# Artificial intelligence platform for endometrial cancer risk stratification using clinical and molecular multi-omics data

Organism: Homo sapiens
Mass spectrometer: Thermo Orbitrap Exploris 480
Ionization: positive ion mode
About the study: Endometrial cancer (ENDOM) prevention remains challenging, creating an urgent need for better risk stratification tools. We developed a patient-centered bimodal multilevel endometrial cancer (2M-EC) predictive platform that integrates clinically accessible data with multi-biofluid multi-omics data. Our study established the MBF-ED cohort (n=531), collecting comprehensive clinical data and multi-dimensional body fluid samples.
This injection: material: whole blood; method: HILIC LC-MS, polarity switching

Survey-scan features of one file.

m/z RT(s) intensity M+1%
245.165 62 6.4e5 -
316.285 62 5.9e5 -
349.183 62 5.9e5 -
104.071 62 5.8e5 -
431.316 63 1.7e6 37
727.500 63 1.3e6 89
98.060 63 8.2e5 -
205.134 63 7.0e5 -
303.232 63 5.9e5 -
405.373 64 1.9e6 37
562.491 64 1.7e6 -
573.409 64 1.4e6 67
280.264 64 1.4e6 -
595.923 64 9.5e5 42
234.207 64 8.9e5 -
284.179 64 7.5e5 -
186.222 65 5.9e5 -
242.284 66 2.7e6 14
304.300 66 5.6e6 23
389.257 66 7.1e5 -
312.363 68 1.1e6 -
207.088 68 1.0e6 -
270.280 68 5.7e5 -
522.423 68 1.1e6 -
112.896 68 6.4e5 -
124.087 70 2.3e6 -
157.076 70 8.9e5 -
749.512 70 8.7e5 76
254.212 70 8.5e5 -
579.497 70 2.4e6 -
616.464 70 1.1e6 -
519.404 71 3.0e6 -
175.087 71 1.9e6 -
227.212 71 1.3e6 -
445.331 71 7.5e5 -
328.204 71 6.1e5 -
146.060 72 2.2e6 10
244.264 72 1.3e6 -
617.435 72 1.0e6 95
278.220 72 6.4e5 -
218.212 72 6.4e6 11
83.061 72 3.7e6 -
576.470 72 2.9e6 -
615.461 72 2.5e6 -
173.071 72 2.0e6 -
501.394 72 1.8e6 44
548.222 72 1.5e6 27
210.185 72 1.2e6 -
265.191 72 1.1e6 -
461.362 72 9.9e5 35
260.259 72 8.5e5 -
515.372 72 8.4e5 -
203.082 72 6.2e5 -
450.366 72 5.9e5 -
129.102 72 5.6e5 -
545.493 72 5.4e5 -
513.355 72 5.3e5 -
432.280 73 5.4e6 -
246.153 73 3.1e6 -
597.449 73 2.2e6 47
284.331 73 1.3e6 27
561.413 73 1.1e6 -
473.362 73 9.3e5 -
495.404 73 6.1e5 -
499.378 73 5.4e5 -
331.205 74 4.1e6 24
136.039 74 3.5e6 -
593.476 74 1.8e6 -
591.461 74 1.6e6 -
477.394 74 1.3e6 -
523.435 74 1.1e6 -
589.446 74 8.3e5 41
88.076 74 6.2e5 -
563.495 74 5.4e5 -
130.065 74 3.3e6 -
599.464 74 1.9e6 -
177.066 74 1.8e6 -
475.378 74 1.6e6 -
148.097 74 1.6e6 -
447.347 74 1.6e6 -
84.045 74 1.2e6 -
580.502 74 1.1e6 -
389.341 74 1.1e6 -
129.066 74 9.3e5 -
520.407 74 8.8e5 -
106.086 74 8.3e5 -
878.569 74 7.3e5 -
134.081 74 7.2e5 -
401.341 74 7.0e5 -
559.398 74 6.5e5 -
485.399 74 6.1e5 -
97.076 74 5.8e5 -
247.094 74 5.6e5 -
333.144 75 2.7e6 21
558.460 75 2.6e6 -
288.254 75 2.2e6 22
130.086 75 2.2e6 -
242.248 75 2.0e6 20
158.060 75 1.4e6 -
639.447 75 1.2e6 88
220.108 75 7.7e5 -
492.375 75 5.6e5 -
663.454 76 5.4e5 64
614.424 76 5.2e5 -
489.356 76 1.1e6 -
581.239 76 9.8e5 -
118.065 76 6.5e5 -
816.589 77 4.4e6 -
569.201 77 1.3e6 -
116.071 77 1.2e6 -
539.447 77 9.3e5 -
545.418 77 8.7e5 -
771.526 77 6.6e5 88
194.104 77 6.6e5 -
142.086 77 5.3e5 -
214.253 78 4.1e6 11
661.962 78 9.4e5 -
854.569 79 6.4e6 53
476.306 79 6.1e6 29
388.254 79 4.1e6 -
817.593 79 2.3e6 -
371.228 79 2.3e6 -
583.254 79 1.5e6 -
582.246 79 1.1e6 -
400.107 79 7.8e5 -
872.653 79 6.8e5 -
814.572 80 1.4e6 -
431.352 80 9.6e5 -
384.133 80 9.2e5 -
387.145 80 7.4e5 -
171.149 80 6.1e5 -
846.636 80 9.4e5 -
859.603 82 1.8e6 -
183.113 82 1.5e6 -
160.097 82 1.2e6 -
844.620 82 1.0e6 58
109.101 82 7.6e5 -
683.975 82 7.1e5 -
264.136 82 6.7e5 -
132.044 82 5.5e5 -
521.420 82 2.7e6 -
661.460 82 1.4e6 -
555.441 82 1.2e6 -
642.566 82 1.1e6 39
506.428 82 8.9e5 -
282.066 82 8.4e5 -
594.480 82 7.5e5 -
490.459 82 7.5e5 -
529.208 83 8.6e5 -
205.159 83 5.2e5 -
263.237 84 2.0e6 25
415.254 84 1.9e6 24
433.284 84 1.2e6 -
286.311 84 1.0e6 -
108.056 84 4.9e6 -
858.599 84 2.9e6 -
860.614 84 1.4e6 49
261.104 84 1.4e6 -
280.264 84 1.2e6 -
848.653 84 1.2e6 52
276.052 84 1.1e6 -
840.588 84 1.0e6 -
169.097 84 9.0e5 -
683.474 84 6.2e5 -
793.545 84 5.3e5 -
247.156 84 5.1e5 -
315.134 85 1.5e6 -
776.558 85 8.1e5 -
812.557 85 7.6e5 63
781.594 85 7.3e5 -
632.436 85 7.0e5 -
124.076 85 6.1e5 -
850.666 85 6.0e5 -
635.464 86 3.8e6 -
393.210 86 5.5e5 -
821.627 86 3.0e6 81
464.283 86 2.6e6 33
145.076 86 1.6e6 -
525.288 86 1.5e6 -
487.340 86 9.9e5 -
815.576 86 8.5e5 -
223.106 86 7.5e5 -
300.290 86 6.2e5 -
282.279 87 1.9e6 -
774.543 87 1.4e6 39
409.183 87 1.0e6 -
404.360 87 8.2e5 -
151.061 87 7.6e5 -
285.124 87 5.4e5 -
530.429 87 5.1e5 -
819.609 88 6.1e6 -
541.262 88 3.4e6 32
852.551 88 1.2e6 71
245.227 88 1.1e6 -
613.420 88 8.7e5 -
541.386 88 8.5e5 -
543.402 88 8.3e5 -
629.417 88 6.8e5 -
282.251 88 6.3e5 -
585.174 88 6.3e5 -
